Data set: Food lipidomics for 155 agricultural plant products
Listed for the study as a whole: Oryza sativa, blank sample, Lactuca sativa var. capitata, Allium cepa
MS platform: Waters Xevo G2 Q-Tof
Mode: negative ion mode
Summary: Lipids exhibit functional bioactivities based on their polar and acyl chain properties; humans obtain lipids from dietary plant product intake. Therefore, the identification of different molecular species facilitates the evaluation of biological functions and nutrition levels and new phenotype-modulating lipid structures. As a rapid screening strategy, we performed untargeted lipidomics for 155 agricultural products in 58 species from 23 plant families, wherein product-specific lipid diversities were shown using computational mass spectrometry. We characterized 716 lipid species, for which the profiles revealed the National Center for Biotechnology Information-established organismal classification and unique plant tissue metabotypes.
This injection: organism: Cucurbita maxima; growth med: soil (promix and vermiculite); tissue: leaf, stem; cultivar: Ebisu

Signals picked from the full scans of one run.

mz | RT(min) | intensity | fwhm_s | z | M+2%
221.843 | 11.23 | 2.3e2 | 2 | - | -
697.473 | 11.23 | 4.6e2 | 1 | - | -
800.549 | 11.24 | 2.5e2 | 2 | - | -
693.449 | 11.24 | 6.1e2 | 5 | - | -
195.809 | 11.24 | 3.9e2 | 4 | - | -
692.439 | 11.24 | 3.3e2 | 2 | - | -
124.054 | 11.24 | 2.5e2 | 1 | - | -
125.035 | 11.25 | 2.2e2 | 3 | - | -
144.881 | 11.25 | 4.6e2 | 4 | - | -
182.836 | 11.25 | 3.0e2 | 2 | - | -
146.967 | 11.25 | 2.5e2 | 4 | - | -
106.042 | 11.25 | 2.2e2 | 3 | - | -
123.055 | 11.25 | 4.2e2 | 3 | - | -
670.446 | 11.26 | 6.2e2 | 3 | - | -
320.715 | 11.26 | 4.2e2 | 2 | - | -
182.976 | 11.26 | 2.6e2 | 3 | - | -
727.416 | 11.26 | 2.0e2 | 2 | - | -
694.452 | 11.27 | 4.0e2 | 2 | - | -
199.806 | 11.27 | 2.2e2 | 3 | - | -
322.717 | 11.27 | 3.6e2 | 2 | - | -
485.291 | 11.28 | 3.4e2 | 2 | - | -
691.434 | 11.29 | 5.8e2 | 3 | - | -
195.814 | 11.29 | 4.9e2 | 2 | - | -
162.889 | 11.29 | 2.2e2 | 2 | - | -
695.465 | 11.30 | 7.0e2 | 5 | - | -
144.877 | 11.30 | 3.6e2 | 3 | - | -
142.881 | 11.31 | 3.7e2 | 3 | - | -
953.513 | 11.31 | 2.3e2 | 2 | - | -
320.718 | 11.31 | 4.4e2 | 1 | - | -
694.448 | 11.31 | 2.8e2 | 1 | - | -
127.049 | 11.32 | 2.2e2 | 2 | - | -
937.533 | 11.32 | 3.4e2 | 5 | - | -
201.957 | 11.32 | 3.4e2 | 2 | - | -
187.938 | 11.32 | 2.8e2 | 2 | - | -
756.433 | 11.32 | 2.0e2 | 2 | - | -
754.420 | 11.33 | 3.9e2 | 1 | - | -
144.882 | 11.33 | 5.1e2 | 5 | - | -
124.053 | 11.33 | 2.5e2 | 2 | - | -
199.803 | 11.34 | 2.8e2 | 2 | - | -
139.006 | 11.34 | 2.1e2 | 3 | - | -
197.808 | 11.35 | 7.8e2 | 2 | - | -
692.446 | 11.35 | 2.9e2 | 2 | - | -
100.938 | 11.35 | 2.7e2 | 1 | - | -
789.419 | 11.35 | 2.5e2 | 2 | - | -
187.943 | 11.36 | 2.3e2 | 1 | - | -
134.035 | 11.36 | 3.2e2 | 1 | - | -
195.812 | 11.37 | 4.2e2 | 2 | - | -
219.840 | 11.37 | 4.0e2 | 2 | - | -
732.441 | 11.37 | 3.0e2 | 3 | - | -
127.049 | 11.37 | 2.8e2 | 2 | - | -
106.039 | 11.37 | 2.4e2 | 2 | - | -
697.484 | 11.38 | 4.4e2 | 5 | - | -
158.974 | 11.38 | 4.4e2 | 6 | - | -
320.718 | 11.38 | 3.7e2 | 4 | - | -
938.534 | 11.38 | 2.8e2 | 3 | - | -
219.845 | 11.38 | 2.1e2 | 2 | - | -
162.839 | 11.39 | 2.3e2 | 3 | - | -
695.455 | 11.39 | 3.4e2 | 1 | - | -
754.436 | 11.40 | 2.6e2 | 3 | - | -
195.808 | 11.40 | 2.6e2 | 3 | - | -
320.719 | 11.40 | 5.3e2 | 5 | - | -
322.716 | 11.41 | 5.9e2 | 3 | - | -
137.028 | 11.41 | 3.3e2 | 3 | - | -
123.057 | 11.41 | 2.9e2 | 2 | - | -
670.446 | 11.41 | 3.4e2 | 2 | - | -
157.929 | 11.41 | 2.9e2 | 2 | - | -
106.042 | 11.42 | 2.9e2 | 2 | - | -
136.052 | 11.42 | 2.5e2 | 2 | - | -
138.021 | 11.42 | 2.8e2 | 3 | - | -
148.053 | 11.42 | 2.6e2 | 2 | - | -
146.964 | 11.43 | 3.4e2 | 1 | - | -
694.463 | 11.43 | 3.3e2 | 4 | - | -
691.433 | 11.45 | 6.9e2 | 5 | 1 | -
123.057 | 11.45 | 2.9e2 | 3 | - | -
158.980 | 11.45 | 2.3e2 | 1 | - | -
128.033 | 11.45 | 4.2e2 | 1 | - | -
937.547 | 11.46 | 2.4e2 | 3 | - | -
695.464 | 11.46 | 6.3e2 | 3 | - | -
127.052 | 11.46 | 3.4e2 | 3 | - | -
693.456 | 11.47 | 5.3e2 | 3 | - | -
197.807 | 11.47 | 4.0e2 | 2 | - | -
187.942 | 11.47 | 3.0e2 | 3 | - | -
100.927 | 11.47 | 2.7e2 | 2 | - | -
219.846 | 11.48 | 4.0e2 | 2 | - | -
694.451 | 11.48 | 4.0e2 | 1 | - | -
938.543 | 11.48 | 2.2e2 | 2 | - | -
320.712 | 11.49 | 3.1e2 | 3 | - | -
134.039 | 11.49 | 2.3e2 | 3 | - | -
142.883 | 11.49 | 3.2e2 | 2 | - | -
937.544 | 11.50 | 3.8e2 | 2 | - | -
699.499 | 11.50 | 3.1e2 | 2 | - | -
146.965 | 11.50 | 2.7e2 | 3 | - | -
673.476 | 11.50 | 3.9e2 | 2 | - | -
697.462 | 11.51 | 3.4e2 | 1 | - | -
148.052 | 11.51 | 3.1e2 | 1 | - | -
130.991 | 11.51 | 2.2e2 | 2 | - | -
695.457 | 11.51 | 5.7e2 | 2 | - | -
756.433 | 11.52 | 3.2e2 | 3 | - | -
695.467 | 11.53 | 4.4e2 | 2 | - | -
195.811 | 11.53 | 2.4e2 | 2 | - | -
322.715 | 11.54 | 4.8e2 | 5 | - | -
320.715 | 11.54 | 4.2e2 | 2 | - | -
937.551 | 11.54 | 3.3e2 | 1 | - | -
693.450 | 11.55 | 6.5e2 | 2 | - | -
100.933 | 11.55 | 5.3e2 | 2 | - | -
124.049 | 11.55 | 2.9e2 | 2 | - | -
127.048 | 11.55 | 3.3e2 | 2 | - | -
318.715 | 11.56 | 4.3e2 | 2 | - | -
106.039 | 11.56 | 3.7e2 | 3 | - | -
130.042 | 11.56 | 2.6e2 | 3 | - | -
789.396 | 11.56 | 2.2e2 | 2 | - | -
142.882 | 11.57 | 5.4e2 | 4 | - | -
139.007 | 11.57 | 2.2e2 | 3 | - | -
694.459 | 11.57 | 2.5e2 | 2 | - | -
219.842 | 11.58 | 2.9e2 | 2 | - | -
122.035 | 11.58 | 2.1e2 | 3 | - | -
951.528 | 11.58 | 2.0e2 | 2 | - | -
693.444 | 11.59 | 4.8e2 | 2 | - | -
692.450 | 11.59 | 2.9e2 | 2 | - | -
727.409 | 11.59 | 2.4e2 | 2 | - | -
695.465 | 11.59 | 5.1e2 | 3 | 1 | -
144.880 | 11.60 | 7.8e2 | 2 | - | -
142.879 | 11.60 | 3.0e2 | 2 | - | -
320.714 | 11.60 | 6.0e2 | 2 | - | -
197.808 | 11.60 | 4.3e2 | 6 | - | -
255.823 | 11.60 | 2.2e2 | 2 | - | -
693.453 | 11.61 | 7.0e2 | 1 | - | -
123.063 | 11.61 | 2.0e2 | 2 | - | -
134.034 | 11.61 | 2.5e2 | 1 | - | -
670.457 | 11.62 | 6.5e2 | 3 | - | -
695.475 | 11.62 | 4.1e2 | 3 | - | -
201.958 | 11.62 | 2.2e2 | 5 | - | -
672.474 | 11.62 | 3.9e2 | 5 | - | -
195.808 | 11.63 | 4.0e2 | 4 | - | -
219.840 | 11.63 | 2.9e2 | 2 | - | -
130.036 | 11.63 | 2.4e2 | 2 | - | -
322.714 | 11.64 | 4.4e2 | 1 | - | -
485.278 | 11.65 | 2.3e2 | 2 | - | -
754.427 | 11.65 | 3.4e2 | 1 | - | -
137.009 | 11.65 | 2.1e2 | 3 | - | -
691.443 | 11.65 | 5.7e2 | 7 | - | -
938.529 | 11.65 | 3.6e2 | 3 | - | -
693.459 | 11.66 | 7.1e2 | 1 | - | -
320.716 | 11.67 | 4.3e2 | 9 | - | -
672.462 | 11.67 | 3.8e2 | 4 | - | -
695.466 | 11.68 | 6.5e2 | 4 | - | -
100.934 | 11.68 | 4.6e2 | 3 | - | -
951.510 | 11.68 | 3.4e2 | 3 | - | -
694.446 | 11.68 | 3.9e2 | 2 | - | -
937.537 | 11.69 | 2.6e2 | 2 | - | -
195.814 | 11.70 | 6.0e2 | 3 | - | -
158.975 | 11.70 | 4.2e2 | 3 | - | -
124.052 | 11.70 | 3.3e2 | 2 | - | -
673.492 | 11.70 | 2.6e2 | 2 | - | -
123.059 | 11.70 | 2.6e2 | 2 | - | -
127.049 | 11.70 | 2.0e2 | 6 | - | -
197.809 | 11.71 | 5.6e2 | 3 | - | -
485.298 | 11.72 | 2.5e2 | 1 | - | -
693.444 | 11.72 | 4.6e2 | 2 | - | -
106.040 | 11.73 | 3.4e2 | 6 | - | -
146.965 | 11.73 | 3.1e2 | 3 | - | -
123.057 | 11.73 | 2.3e2 | 2 | - | -
187.941 | 11.73 | 3.3e2 | 2 | - | -
199.804 | 11.73 | 2.2e2 | 3 | - | -
938.542 | 11.74 | 3.8e2 | 2 | - | -
698.487 | 11.74 | 2.8e2 | 2 | - | -
692.450 | 11.75 | 2.5e2 | 5 | - | -
673.484 | 11.75 | 4.7e2 | 3 | - | -
754.443 | 11.75 | 2.4e2 | 2 | - | -
322.712 | 11.76 | 3.0e2 | 2 | - | -
699.485 | 11.76 | 3.0e2 | 2 | - | -
694.453 | 11.76 | 4.4e2 | 5 | - | -
123.057 | 11.77 | 6.0e2 | 1 | - | -
100.929 | 11.77 | 4.4e2 | 2 | - | -
134.035 | 11.77 | 2.5e2 | 2 | - | -
937.529 | 11.77 | 3.2e2 | 3 | - | -
121.026 | 11.77 | 2.5e2 | 3 | - | -
693.451 | 11.78 | 6.4e2 | 4 | - | -
695.469 | 11.78 | 5.3e2 | 4 | - | -
146.966 | 11.78 | 3.6e2 | 1 | - | -
778.439 | 11.78 | 2.3e2 | 2 | - | -
197.807 | 11.79 | 6.5e2 | 4 | - | -
937.545 | 11.79 | 4.1e2 | 3 | - | -
199.806 | 11.79 | 2.4e2 | 4 | - | -
322.721 | 11.80 | 3.4e2 | 2 | - | -
146.882 | 11.80 | 2.1e2 | 2 | - | -
951.513 | 11.80 | 2.6e2 | 8 | - | -
127.053 | 11.80 | 2.4e2 | 3 | - | -
142.884 | 11.81 | 4.4e2 | 5 | - | -
732.456 | 11.81 | 3.3e2 | 4 | - | -
756.463 | 11.81 | 2.3e2 | 2 | - | -
195.810 | 11.82 | 3.0e2 | 2 | - | -
195.813 | 11.82 | 5.4e2 | 2 | - | -
432.621 | 11.83 | 2.8e2 | 2 | - | -
697.469 | 11.84 | 3.8e2 | 2 | - | -
146.875 | 11.84 | 2.3e2 | 2 | - | -
144.883 | 11.85 | 4.8e2 | 1 | - | -
121.046 | 11.85 | 4.1e2 | 1 | - | -
106.041 | 11.85 | 2.6e2 | 2 | - | -
320.711 | 11.85 | 6.5e2 | 1 | - | -
